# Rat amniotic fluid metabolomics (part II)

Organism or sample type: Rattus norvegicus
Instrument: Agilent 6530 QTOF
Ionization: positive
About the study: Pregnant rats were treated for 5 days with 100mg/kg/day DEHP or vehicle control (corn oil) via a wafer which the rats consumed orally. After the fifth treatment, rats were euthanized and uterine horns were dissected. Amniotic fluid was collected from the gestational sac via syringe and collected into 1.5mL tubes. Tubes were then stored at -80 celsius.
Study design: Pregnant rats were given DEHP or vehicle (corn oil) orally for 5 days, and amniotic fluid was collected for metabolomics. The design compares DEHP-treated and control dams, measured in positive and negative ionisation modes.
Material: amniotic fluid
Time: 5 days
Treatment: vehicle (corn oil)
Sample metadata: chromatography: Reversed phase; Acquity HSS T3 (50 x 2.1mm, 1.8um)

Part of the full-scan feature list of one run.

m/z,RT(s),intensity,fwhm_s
675.676,1394,6.4e4,3
357.315,1394,1.7e4,3
707.328,1394,1.5e4,4
360.325,1395,8.8e5,4
338.343,1395,4.4e5,3
188.649,1395,6.5e4,4
422.295,1395,4.0e4,3
209.162,1395,2.7e4,4
394.263,1395,2.0e4,3
441.333,1396,2.0e4,3
367.262,1397,4.5e4,3
192.117,1397,3.1e4,3
345.279,1397,2.3e4,3
175.623,1400,7.4e4,3
155.110,1400,2.2e4,3
369.353,1400,2.0e4,5
463.357,1400,1.6e4,3
180.117,1402,2.4e4,3
321.279,1402,2.2e4,3
465.371,1403,1.6e4,3
441.300,1404,2.6e4,8
168.117,1406,4.2e4,3
188.631,1406,4.1e4,3
297.280,1406,2.0e4,3
193.125,1407,1.7e4,3
99.970,1409,3.3e4,104
184.986,1410,8.7e4,104
186.981,1411,3.5e4,104
378.255,1412,1.7e4,4
485.360,1412,2.5e4,5
672.578,1414,1.9e4,44
362.340,1415,2.5e4,3
143.959,1415,9.2e4,104
671.575,1415,3.9e4,44
853.725,1415,2.2e4,39
357.249,1416,2.0e4,4
140.995,1418,2.8e4,104
388.355,1418,2.0e4,3
145.955,1419,3.6e4,104
370.257,1423,6.4e4,4
723.541,1423,4.4e4,3
701.560,1423,3.8e4,4
379.262,1429,2.2e4,4
469.367,1429,2.6e5,4
429.373,1429,2.4e4,3
719.571,1429,1.6e4,4
915.739,1429,1.5e4,3
189.638,1430,2.3e4,4
553.391,1432,3.4e4,3
722.555,1433,8.9e4,3
168.983,1434,3.6e4,112
695.574,1437,1.6e4,10
409.754,1438,1.6e4,5
851.711,1438,2.9e4,10
802.535,1440,2.1e4,4
778.534,1440,1.6e4,12
413.241,1441,1.7e4,6
725.559,1441,3.5e5,6
703.577,1442,3.1e5,4
371.265,1442,2.4e5,5
722.547,1442,7.0e4,3
787.528,1442,2.6e4,5
400.764,1442,2.4e4,5
756.544,1442,1.8e4,5
380.252,1442,1.7e4,5
830.565,1443,1.7e4,6
852.551,1444,3.7e4,4
728.522,1446,1.7e5,4
372.747,1446,6.6e4,4
828.551,1446,4.0e4,4
806.568,1446,1.9e4,5
422.762,1446,1.6e4,5
706.539,1447,8.0e4,4
851.710,1450,2.9e4,7
751.572,1450,2.3e4,5
853.721,1450,1.6e4,10
671.574,1450,2.6e4,6
695.574,1450,2.0e4,6
384.272,1450,1.7e4,5
469.365,1452,1.5e4,4
822.523,1453,1.5e4,6
754.537,1454,2.2e5,5
732.554,1454,1.0e5,6
385.755,1454,8.0e4,6
727.573,1455,7.6e4,4
705.590,1455,4.7e4,4
372.273,1455,4.5e4,4
422.762,1456,4.3e4,4
828.553,1457,1.5e5,4
806.566,1457,7.0e4,8
739.571,1457,1.5e4,4
804.553,1460,3.4e5,5
805.049,1460,1.8e4,4
782.571,1461,3.2e5,4
410.763,1461,1.7e5,4
801.542,1461,4.1e4,3
478.330,1461,2.0e4,9
866.521,1461,1.7e4,4
789.541,1462,1.7e4,5
758.570,1464,1.7e5,5
398.762,1464,1.0e5,5
780.552,1464,2.5e5,5
781.047,1464,1.5e4,4
830.570,1468,1.4e5,5
423.771,1468,4.4e4,4
809.589,1469,3.4e4,6
768.554,1470,1.5e4,10
430.381,1471,6.1e4,4
452.364,1471,4.9e4,4
429.374,1471,4.4e4,4
748.529,1471,4.0e4,4
431.387,1471,3.4e4,4
770.514,1471,2.1e4,4
393.741,1472,2.1e4,6
753.590,1475,3.4e5,4
731.607,1475,1.3e5,4
385.281,1475,9.9e4,4
411.769,1475,3.2e4,5
750.573,1475,1.5e4,3
369.353,1476,2.0e5,4
806.568,1476,1.5e5,5
784.585,1476,6.7e4,5
740.557,1476,3.5e4,4
830.570,1476,1.0e5,5
808.583,1476,7.2e4,5
562.518,1476,3.4e4,3
423.770,1476,2.7e4,4
851.709,1476,2.1e4,11
746.518,1476,1.4e4,3
724.529,1477,6.5e4,4
788.557,1477,6.4e4,4
695.574,1477,5.7e4,5
671.575,1477,4.8e4,5
381.741,1477,4.0e4,4
766.572,1477,2.9e4,4
774.542,1478,2.3e4,5
814.561,1478,2.4e4,4
818.561,1478,1.9e4,3
829.618,1478,1.5e4,4
734.571,1481,1.8e5,5
386.762,1481,8.8e4,5
754.043,1481,2.1e4,4
756.553,1481,3.2e5,7
757.050,1481,2.1e4,4
824.540,1482,1.4e4,8
806.567,1484,3.8e4,4
695.574,1484,1.4e4,4
750.544,1485,1.4e4,4
790.572,1485,4.6e4,4
768.588,1485,2.1e4,5
760.587,1489,2.9e5,6
399.771,1489,1.5e5,6
779.557,1489,4.0e4,3
478.330,1489,2.0e4,6
844.537,1489,1.8e4,6
782.569,1489,3.5e5,7
783.064,1490,2.7e4,5
850.554,1491,1.5e4,9
755.604,1492,1.7e4,5
816.586,1494,5.2e4,5
794.604,1494,2.2e4,6
856.586,1494,9.4e4,5
436.780,1494,2.4e4,5
835.603,1494,2.1e4,6
768.556,1498,2.1e4,4
833.080,1499,1.7e4,5
810.603,1500,3.2e5,5
832.585,1500,3.0e5,7
829.573,1500,4.1e4,4
424.779,1500,1.3e5,5
506.362,1500,1.6e4,10
894.552,1500,1.4e4,6
817.575,1503,1.5e4,8
786.602,1504,1.4e5,5
412.778,1504,7.6e4,6
808.584,1505,2.3e5,6
809.079,1505,1.5e4,6
858.599,1508,1.6e4,6
687.497,1510,5.1e4,5
742.574,1510,3.1e4,5
720.591,1510,1.5e4,6
776.561,1514,2.3e4,5
407.757,1514,1.8e4,5
663.498,1515,8.2e4,4
695.575,1516,2.4e4,14
671.574,1516,2.0e4,12
613.482,1517,4.1e4,5
746.607,1518,4.9e4,5
392.780,1518,1.8e4,5
768.589,1519,1.0e5,5
834.598,1520,3.0e4,5
781.620,1520,3.0e4,5
639.497,1520,2.0e4,5
759.638,1520,1.6e4,6
812.616,1521,1.4e4,9
752.560,1522,1.5e4,6
830.648,1522,2.0e4,5
736.543,1523,2.9e4,5
663.461,1523,2.2e4,5
685.437,1523,2.0e5,5
